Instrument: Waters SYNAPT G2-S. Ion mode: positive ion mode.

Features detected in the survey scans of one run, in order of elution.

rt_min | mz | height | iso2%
16.48 | 268.295 | 7.0e2 | -
16.48 | 810.746 | 6.7e2 | -
16.48 | 902.799 | 7.0e2 | -
16.49 | 346.306 | 6.1e2 | -
16.50 | 824.757 | 7.3e2 | -
16.50 | 848.752 | 4.7e2 | -
16.51 | 268.259 | 4.6e2 | -
16.52 | 422.187 | 4.5e2 | -
16.52 | 1134.298 | 7.3e2 | -
16.52 | 811.742 | 4.3e2 | -
16.52 | 226.104 | 6.2e2 | -
16.52 | 877.791 | 4.5e2 | -
16.52 | 596.191 | 4.3e2 | -
16.53 | 1059.280 | 8.2e2 | -
16.53 | 208.094 | 5.1e2 | -
16.53 | 327.377 | 5.0e2 | -
16.55 | 825.761 | 4.4e2 | -
16.55 | 357.063 | 5.6e2 | -
16.55 | 570.582 | 5.1e2 | -
16.59 | 796.729 | 4.8e2 | -
16.62 | 838.769 | 4.8e2 | -
16.66 | 516.533 | 8.0e2 | -
16.66 | 516.232 | 5.1e2 | -
16.68 | 149.024 | 8.2e2 | -
16.69 | 335.336 | 7.4e2 | -
16.69 | 202.177 | 6.0e2 | -
16.75 | 337.136 | 5.5e2 | -
16.75 | 852.787 | 4.2e2 | -
16.76 | 346.129 | 6.3e2 | -
16.76 | 710.192 | 5.9e2 | -
16.84 | 415.029 | 5.3e2 | -
16.84 | 537.164 | 4.6e2 | -
16.85 | 324.146 | 7.2e2 | -
16.87 | 269.096 | 7.1e2 | -
16.87 | 1059.274 | 6.6e2 | -
16.87 | 838.775 | 4.4e2 | -
16.88 | 149.027 | 5.1e2 | -
16.91 | 388.388 | 6.9e2 | -
16.92 | 596.189 | 5.0e2 | -
16.92 | 269.093 | 4.4e2 | -
16.92 | 280.092 | 5.7e2 | -
16.92 | 824.761 | 5.0e2 | -
16.96 | 324.154 | 4.9e2 | -
16.96 | 324.141 | 4.2e2 | -
17.02 | 346.125 | 4.2e2 | -
17.04 | 440.208 | 5.0e2 | -
17.04 | 268.260 | 4.3e2 | -
17.09 | 516.527 | 5.7e2 | -
17.09 | 752.234 | 4.8e2 | -
17.09 | 414.165 | 4.7e2 | -
17.13 | 503.103 | 4.2e2 | -
17.14 | 985.258 | 7.3e2 | -
17.14 | 837.221 | 5.8e2 | -
17.15 | 226.104 | 5.3e2 | -
17.27 | 721.492 | 4.6e2 | -
17.27 | 911.239 | 7.7e2 | -
17.32 | 488.499 | 4.5e2 | -
17.32 | 346.305 | 5.9e2 | -
17.32 | 285.332 | 5.7e2 | -
17.32 | 614.171 | 5.3e2 | -
17.32 | 986.259 | 4.3e2 | -
17.32 | 460.471 | 6.4e2 | -
17.32 | 282.046 | 4.4e2 | -
17.37 | 837.225 | 5.5e2 | -
17.38 | 1058.290 | 6.7e2 | -
17.38 | 388.388 | 6.4e2 | -
17.39 | 332.951 | 4.2e2 | -
17.48 | 324.144 | 6.6e2 | -
17.49 | 351.148 | 5.0e2 | -
17.49 | 208.093 | 5.2e2 | -
17.49 | 163.039 | 4.6e2 | -
17.56 | 376.352 | 4.4e2 | -
17.59 | 763.210 | 6.5e2 | -
17.60 | 226.104 | 4.9e2 | -
17.70 | 332.297 | 5.6e2 | -
17.70 | 307.127 | 4.9e2 | -
17.76 | 324.145 | 6.6e2 | -
17.76 | 215.253 | 5.4e2 | -
17.77 | 551.626 | 8.6e2 | -
17.77 | 689.188 | 4.5e2 | -
17.79 | 539.157 | 4.9e2 | -
17.82 | 1133.299 | 5.4e2 | -
17.83 | 1058.287 | 6.4e2 | -
17.83 | 837.222 | 7.2e2 | -
17.89 | 516.233 | 6.7e2 | -
17.89 | 282.046 | 4.4e2 | -
17.93 | 710.194 | 6.0e2 | -
17.96 | 985.266 | 4.6e2 | -
17.99 | 763.204 | 7.4e2 | -
18.00 | 253.116 | 6.4e2 | -
18.00 | 332.962 | 5.1e2 | -
18.00 | 460.477 | 4.7e2 | -
18.00 | 332.905 | 4.6e2 | -
18.00 | 269.095 | 8.5e2 | -
18.00 | 571.585 | 4.2e2 | -
18.03 | 429.082 | 7.8e2 | -
18.04 | 307.124 | 5.2e2 | -
18.05 | 614.163 | 4.8e2 | -
18.05 | 542.557 | 4.2e2 | -
18.06 | 348.322 | 8.7e2 | -
